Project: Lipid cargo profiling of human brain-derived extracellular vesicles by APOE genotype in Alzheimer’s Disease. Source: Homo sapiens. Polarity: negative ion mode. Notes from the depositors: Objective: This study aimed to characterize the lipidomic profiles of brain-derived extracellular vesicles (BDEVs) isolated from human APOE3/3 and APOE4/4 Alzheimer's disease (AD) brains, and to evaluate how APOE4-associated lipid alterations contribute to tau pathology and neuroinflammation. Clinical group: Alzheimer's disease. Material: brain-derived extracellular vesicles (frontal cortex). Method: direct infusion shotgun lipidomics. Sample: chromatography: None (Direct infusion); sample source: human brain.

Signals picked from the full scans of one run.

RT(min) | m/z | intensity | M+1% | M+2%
0.31 | 661.548 | 5.7e4 | - | -
0.34 | 950.535 | 8.6e4 | - | -
0.34 | 754.498 | 4.9e4 | - | -
0.35 | 803.524 | 9.3e4 | - | -
0.35 | 860.538 | 8.3e4 | - | -
0.35 | 872.640 | 7.8e4 | - | -
0.35 | 832.514 | 6.9e4 | - | -
0.35 | 914.504 | 6.5e4 | - | -
0.35 | 625.946 | 6.3e4 | - | -
0.35 | 709.442 | 5.6e4 | - | -
0.35 | 649.903 | 5.6e4 | - | -
0.35 | 858.626 | 5.5e4 | - | -
0.35 | 562.315 | 4.6e4 | - | -
0.36 | 781.573 | 8.4e4 | - | -
0.36 | 807.503 | 8.1e4 | - | -
0.36 | 843.538 | 7.9e4 | - | -
0.36 | 856.499 | 7.5e4 | - | -
0.36 | 714.509 | 7.3e4 | - | -
0.36 | 835.647 | 6.7e4 | - | -
0.36 | 837.585 | 6.5e4 | - | -
0.36 | 702.546 | 5.7e4 | - | -
0.37 | 709.506 | 7.3e4 | - | -
0.37 | 727.529 | 7.3e4 | - | -
0.37 | 652.480 | 7.3e4 | - | -
0.37 | 824.474 | 6.8e4 | - | -
0.37 | 650.369 | 6.3e4 | - | -
0.37 | 622.373 | 6.2e4 | - | -
0.37 | 890.535 | 6.1e4 | - | -
0.37 | 845.537 | 5.0e4 | - | -
0.37 | 889.569 | 7.5e4 | - | -
0.38 | 915.526 | 8.9e4 | - | -
0.38 | 745.523 | 7.0e4 | - | -
0.38 | 787.570 | 6.3e4 | - | -
0.38 | 682.574 | 6.0e4 | - | -
0.38 | 715.512 | 5.5e4 | - | -
0.38 | 634.337 | 5.4e4 | - | -
0.38 | 740.523 | 5.2e4 | - | -
0.39 | 852.664 | 8.8e4 | - | -
0.39 | 675.942 | 7.9e4 | - | -
0.39 | 648.392 | 7.7e4 | - | -
0.39 | 826.559 | 7.7e4 | - | -
0.39 | 610.958 | 6.6e4 | - | -
0.39 | 872.570 | 5.8e4 | - | -
0.39 | 794.509 | 5.3e4 | - | -
0.40 | 720.861 | 7.9e4 | - | -
0.40 | 866.521 | 7.9e4 | - | -
0.40 | 564.331 | 6.6e4 | - | -
0.40 | 775.936 | 6.5e4 | - | -
0.40 | 726.947 | 6.5e4 | - | -
0.40 | 868.536 | 6.2e4 | - | -
0.40 | 841.505 | 5.3e4 | - | -
0.40 | 703.508 | 5.2e4 | - | -
0.43 | 973.840 | 6.2e4 | - | -
0.44 | 800.504 | 9.2e4 | - | -
0.44 | 916.523 | 7.1e4 | - | -
0.44 | 660.956 | 7.0e4 | - | -
0.44 | 594.379 | 6.7e4 | - | -
0.44 | 621.445 | 5.8e4 | - | -
0.44 | 810.946 | 5.4e4 | - | -
0.44 | 887.611 | 9.5e4 | - | -
0.44 | 835.628 | 8.7e4 | - | -
0.44 | 758.493 | 7.9e4 | - | -
0.44 | 859.664 | 7.6e4 | - | -
0.44 | 889.575 | 7.0e4 | - | -
0.44 | 659.520 | 6.7e4 | - | -
0.44 | 763.527 | 6.1e4 | - | -
0.44 | 776.943 | 6.0e4 | - | -
0.44 | 898.545 | 5.5e4 | - | -
0.44 | 657.505 | 5.0e4 | - | -
0.45 | 757.503 | 9.5e4 | - | -
0.45 | 796.600 | 9.0e4 | - | -
0.45 | 869.555 | 8.8e4 | - | -
0.45 | 754.538 | 8.6e4 | - | -
0.45 | 918.671 | 8.4e4 | - | -
0.45 | 676.950 | 8.0e4 | - | -
0.45 | 799.552 | 7.7e4 | - | -
0.45 | 862.610 | 7.6e4 | - | -
0.45 | 943.804 | 7.1e4 | - | -
0.45 | 718.534 | 6.9e4 | - | -
0.45 | 687.608 | 6.8e4 | - | -
0.45 | 649.402 | 6.7e4 | - | -
0.45 | 838.525 | 6.3e4 | - | -
0.45 | 803.582 | 6.0e4 | - | -
0.45 | 794.951 | 5.9e4 | - | -
0.45 | 942.928 | 5.8e4 | - | -
0.45 | 835.647 | 5.7e4 | - | -
0.45 | 755.559 | 5.5e4 | - | -
0.45 | 559.287 | 4.4e4 | - | -
0.46 | 565.440 | 8.4e4 | - | -
0.46 | 670.592 | 7.9e4 | - | -
0.46 | 871.572 | 7.7e4 | - | -
0.46 | 819.536 | 7.7e4 | - | -
0.46 | 858.624 | 6.1e4 | - | -
0.46 | 709.506 | 5.9e4 | - | -
0.46 | 694.957 | 5.9e4 | - | -
0.46 | 841.538 | 5.8e4 | - | -
0.46 | 851.528 | 5.6e4 | - | -
0.46 | 710.624 | 5.3e4 | - | -
0.47 | 772.522 | 9.2e4 | - | -
0.47 | 781.521 | 9.0e4 | - | -
